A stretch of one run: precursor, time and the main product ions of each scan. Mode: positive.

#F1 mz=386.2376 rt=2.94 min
70.0725 [0.07], 86.1012 [0.08], 95.0636 [0.07], 110.0751 [1.00], 111.0769 [0.06], 112.0911 [0.08], 136.0787 [0.08], 147.1145 [0.07]
156.0792 [0.54], 162.0587 [0.14], 171.1550 [0.06], 175.1212 [0.06], 229.1539 [0.09], 295.1116 [0.08], 338.2152 [0.10], 340.2254 [0.55]
341.2271 [0.13], 384.2178 [0.21]

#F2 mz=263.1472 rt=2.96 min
70.0708 [0.06], 103.0585 [0.11], 116.0743 [0.22], 120.0851 [1.00], 121.0877 [0.07], 145.0316 [0.10], 177.0599 [0.13], 221.0592 [0.06]
247.0725 [0.04]

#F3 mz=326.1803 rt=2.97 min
70.0720 [0.08], 84.0876 [0.06], 86.1017 [0.08], 110.0748 [0.17], 116.0735 [0.10], 130.0899 [0.05], 136.0806 [0.05], 162.0585 [0.19]
183.1529 [0.11], 246.0438 [0.05], 253.1561 [0.08], 262.1564 [0.06], 264.0190 [0.04], 279.9978 [0.06], 280.1686 [1.00], 281.1695 [0.17]
282.0304 [0.08], 324.2204 [0.05]

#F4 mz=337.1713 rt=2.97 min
86.0406 [0.05], 86.1019 [0.05], 107.0530 [0.09], 110.0766 [0.09], 120.0853 [0.11], 129.1070 [0.05], 136.0791 [0.09], 147.0583 [0.06]
147.1171 [0.07], 162.0589 [0.21], 167.0744 [0.05], 176.0649 [0.07], 206.1223 [0.16], 234.1269 [1.00], 235.1290 [0.10], 282.0326 [0.10]
319.2064 [0.07], 335.2122 [0.05]

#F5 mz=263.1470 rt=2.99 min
70.0708 [0.05], 72.0867 [0.09], 103.0588 [0.13], 116.0752 [0.21], 120.0851 [1.00], 121.0885 [0.07]

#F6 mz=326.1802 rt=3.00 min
70.0709 [0.19], 86.1014 [0.31], 110.0744 [0.28], 116.0755 [0.18], 120.0848 [0.58], 129.1069 [0.10], 130.0908 [0.13], 136.0812 [0.19]
146.0646 [0.18], 156.0797 [0.16], 162.0585 [0.18], 183.1516 [0.13], 185.1675 [0.11], 209.0968 [0.13], 253.1547 [0.11], 280.1689 [1.00]
281.1692 [0.15], 282.0331 [0.15]

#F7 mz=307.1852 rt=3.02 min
70.0712 [1.00], 84.0867 [0.26], 86.1019 [0.28], 110.0752 [0.40], 112.0915 [0.81], 120.0841 [0.19], 129.1062 [0.20], 130.0903 [0.26]
137.0645 [0.40], 146.0299 [0.22], 146.0644 [0.25], 156.0841 [0.27], 170.1000 [0.49], 175.1258 [0.19], 203.0376 [0.33], 221.0463 [0.30]
221.1658 [0.20], 264.2091 [0.18]

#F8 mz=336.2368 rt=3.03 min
84.0867 [0.15], 86.0999 [0.21], 100.0811 [0.14], 107.0527 [0.38], 110.0761 [0.23], 129.1072 [0.20], 130.0700 [0.20], 136.0785 [0.16]
162.0599 [0.18], 206.1205 [1.00], 234.1271 [0.60], 261.1260 [0.21], 279.1360 [0.77], 282.0308 [0.15], 290.2256 [0.29], 303.1469 [0.32]
319.2065 [0.37], 334.2155 [0.61]

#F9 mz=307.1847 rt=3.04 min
70.0705 [1.00], 84.0855 [0.13], 86.1013 [0.14], 110.0750 [0.24], 112.0908 [0.72], 120.0857 [0.15], 128.0729 [0.11], 130.0701 [0.13]
130.0904 [0.08], 137.0625 [0.32], 138.0676 [0.10], 146.0315 [0.16], 146.0634 [0.10], 156.0815 [0.09], 170.0995 [0.37], 203.0376 [0.09]
221.0471 [0.10], 264.2105 [0.09]

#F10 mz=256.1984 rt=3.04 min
96.0854 [0.05], 108.0850 [0.04], 220.1727 [0.62], 221.1769 [0.06], 238.1831 [1.00], 239.1868 [0.11]

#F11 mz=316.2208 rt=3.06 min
70.0718 [0.09], 72.0863 [0.13], 84.0866 [0.15], 86.1017 [0.21], 102.0958 [0.86], 110.0749 [0.26], 114.0957 [0.14], 115.0436 [0.14]
116.0753 [0.10], 123.1211 [0.43], 128.1114 [0.13], 130.0909 [0.12], 132.0505 [0.12], 159.1169 [1.00], 170.0677 [0.10], 173.1333 [0.11]
259.1224 [0.11], 277.1303 [0.38]

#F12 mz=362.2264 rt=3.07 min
85.0330 [0.49], 95.0899 [0.64], 109.1051 [0.24], 127.0787 [0.07], 137.0997 [0.65], 139.0791 [0.33], 144.1057 [0.23], 147.0834 [0.08]
155.1094 [0.23], 165.0946 [1.00], 166.0967 [0.10], 183.1049 [0.25], 201.1145 [0.14], 229.1095 [0.12], 239.1305 [0.80], 240.1343 [0.08]
267.1251 [0.08], 288.1832 [0.08]

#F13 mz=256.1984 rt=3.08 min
96.0848 [0.04], 108.0849 [0.04], 124.1164 [0.05], 220.1723 [0.63], 221.1755 [0.07], 238.1829 [1.00], 239.1865 [0.12]

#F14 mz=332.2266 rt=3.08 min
72.0863 [0.15], 84.0862 [0.06], 86.1008 [0.13], 101.0760 [0.08], 105.0619 [0.31], 110.0764 [0.08], 120.0850 [0.09], 128.1107 [0.19]
129.1066 [0.09], 132.0480 [1.00], 133.0528 [0.15], 136.0791 [0.07], 173.1316 [0.84], 187.1476 [0.07], 188.0735 [0.09], 216.1165 [0.11]
244.1119 [0.29], 330.1214 [0.48]

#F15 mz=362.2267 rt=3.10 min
85.0331 [0.68], 95.0900 [0.70], 109.1059 [0.33], 137.1000 [0.78], 138.1020 [0.10], 139.0795 [0.44], 144.1052 [0.20], 147.0843 [0.07]
155.1103 [0.29], 165.0943 [1.00], 166.0968 [0.09], 183.1059 [0.25], 197.0849 [0.11], 201.1155 [0.14], 229.1111 [0.10], 239.1306 [0.76]
240.1329 [0.11], 288.1808 [0.09]

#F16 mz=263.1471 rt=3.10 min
70.0707 [0.04], 103.0586 [0.13], 116.0748 [0.22], 120.0848 [1.00], 121.0883 [0.07]

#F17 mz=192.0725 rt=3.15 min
91.0593 [0.05], 118.0694 [0.07], 128.0537 [0.55], 129.0534 [0.05], 132.0487 [0.11], 146.0640 [1.00], 147.0664 [0.06]

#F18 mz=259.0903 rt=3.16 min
103.0586 [0.13], 110.0750 [0.12], 116.0757 [0.20], 120.0852 [0.98], 131.0641 [0.10], 133.0804 [0.08], 146.0639 [0.23], 170.0748 [0.24]
188.0852 [1.00], 214.0638 [0.78], 215.0641 [0.14], 216.0803 [0.12], 232.0733 [0.67], 233.0773 [0.08], 234.1242 [0.11], 234.9562 [0.09]
238.0398 [0.12], 257.1978 [0.09]

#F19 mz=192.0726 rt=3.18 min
118.0693 [0.06], 128.0536 [0.52], 129.0539 [0.05], 132.0484 [0.19], 146.0640 [1.00], 147.0670 [0.07]

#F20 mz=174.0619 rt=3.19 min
91.0598 [0.07], 104.0542 [0.08], 118.0687 [0.11], 128.0536 [1.00], 129.0511 [0.16], 132.0485 [0.40], 146.0641 [0.87], 147.0668 [0.05]

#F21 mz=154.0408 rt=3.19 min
75.0291 [0.08], 102.0511 [0.13], 104.0528 [0.08], 105.0513 [0.10], 128.0534 [0.60], 129.0615 [1.00], 130.0683 [0.17], 132.0482 [0.31]
133.0554 [0.08], 134.0280 [0.05], 144.0477 [0.09], 145.0529 [0.07], 146.0632 [0.47]

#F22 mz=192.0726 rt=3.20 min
118.0693 [0.06], 128.0534 [0.55], 129.0536 [0.05], 132.0483 [0.20], 146.0639 [1.00], 147.0670 [0.07]

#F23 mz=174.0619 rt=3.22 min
91.0587 [0.10], 104.0539 [0.09], 105.0495 [0.04], 117.0609 [0.04], 118.0691 [0.11], 128.0534 [1.00], 129.0506 [0.15], 132.0479 [0.40]
146.0636 [0.78], 147.0655 [0.04]

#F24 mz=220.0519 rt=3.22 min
107.0536 [0.10], 117.0601 [0.06], 118.0694 [0.11], 128.0534 [0.31], 129.0543 [0.05], 130.0672 [0.06], 132.0482 [0.10], 142.0705 [0.04]
145.0536 [0.05], 146.0635 [1.00], 147.0664 [0.06], 148.0788 [0.05], 160.0782 [0.06], 184.0094 [0.20], 186.0254 [0.07], 202.0215 [0.31]
204.0353 [0.08]

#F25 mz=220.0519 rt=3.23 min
103.0566 [0.06], 118.0692 [0.09], 120.0864 [0.08], 128.0536 [0.50], 129.0564 [0.06], 130.0686 [0.12], 132.0493 [0.16], 132.0852 [0.09]
146.0638 [1.00], 147.0684 [0.08], 159.0961 [0.06], 160.0805 [0.20], 184.0099 [0.23], 186.0269 [0.06], 192.0328 [0.06], 202.0203 [0.42]
203.0219 [0.06], 204.0355 [0.06]

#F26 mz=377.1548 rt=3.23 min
172.0902 [0.15], 200.0845 [0.05], 216.0797 [0.08], 243.0902 [1.00], 244.0930 [0.14], 266.0371 [0.05], 359.1340 [0.06]

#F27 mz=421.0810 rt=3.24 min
86.1012 [0.12], 110.0752 [0.12], 120.0859 [0.14], 136.0782 [0.16], 146.0643 [0.28], 147.1150 [0.11], 173.1325 [0.14], 204.0360 [0.11]
220.0317 [0.13], 222.0479 [0.13], 229.1564 [0.16], 230.0147 [0.22], 238.0395 [0.13], 240.0572 [0.14], 248.0241 [0.56], 266.0356 [1.00]
267.0390 [0.11], 284.0496 [0.17]

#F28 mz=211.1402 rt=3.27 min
79.0599 [0.12], 81.0764 [0.16], 91.0579 [0.27], 93.0741 [0.13], 95.0545 [0.14], 105.0743 [0.52], 107.0906 [0.10], 109.0687 [0.35]
109.1054 [0.12], 119.0893 [0.10], 128.0536 [0.13], 131.0906 [0.15], 133.1051 [1.00], 146.0636 [0.37], 147.1210 [0.21], 151.1154 [0.44]
155.0734 [0.09], 202.0199 [0.19]

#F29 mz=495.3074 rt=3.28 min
100.0803 [0.11], 112.1163 [0.22], 129.1426 [0.17], 155.1216 [0.35], 225.0940 [0.28], 229.2047 [0.10], 253.0890 [0.10], 271.0988 [0.09]
285.1050 [0.08], 350.1769 [0.15], 421.2142 [0.35], 422.2181 [0.11], 452.2567 [0.29], 453.2589 [0.09], 466.2722 [1.00], 467.2750 [0.31]
478.2714 [0.40], 479.2756 [0.14]

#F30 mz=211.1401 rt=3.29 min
79.0606 [0.19], 81.0744 [0.22], 91.0585 [0.36], 93.0753 [0.21], 95.0549 [0.10], 105.0739 [0.49], 107.0898 [0.17], 109.0681 [0.41]
109.1048 [0.10], 119.0908 [0.10], 128.0539 [0.11], 131.0896 [0.14], 133.1054 [1.00], 137.0642 [0.13], 146.0640 [0.39], 147.1199 [0.16]
151.1160 [0.53], 202.0204 [0.16]

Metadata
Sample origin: Mus musculus
Acquired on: impact
Preparation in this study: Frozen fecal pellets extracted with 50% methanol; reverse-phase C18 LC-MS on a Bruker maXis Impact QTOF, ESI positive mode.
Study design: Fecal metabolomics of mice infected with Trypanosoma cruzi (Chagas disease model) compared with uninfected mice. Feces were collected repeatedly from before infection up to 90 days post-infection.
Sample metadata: treatment: Trypanosoma cruzi infection (CL+Luc); health: Chagas disease (infected); material: feces; time: day 7 post-infection; extract: 50% methanol; infection phase: post; latitude and longitude as deposited: 32.84 N, 117.26 W; method: LC-MS C18 positive ESI, maXis Impact
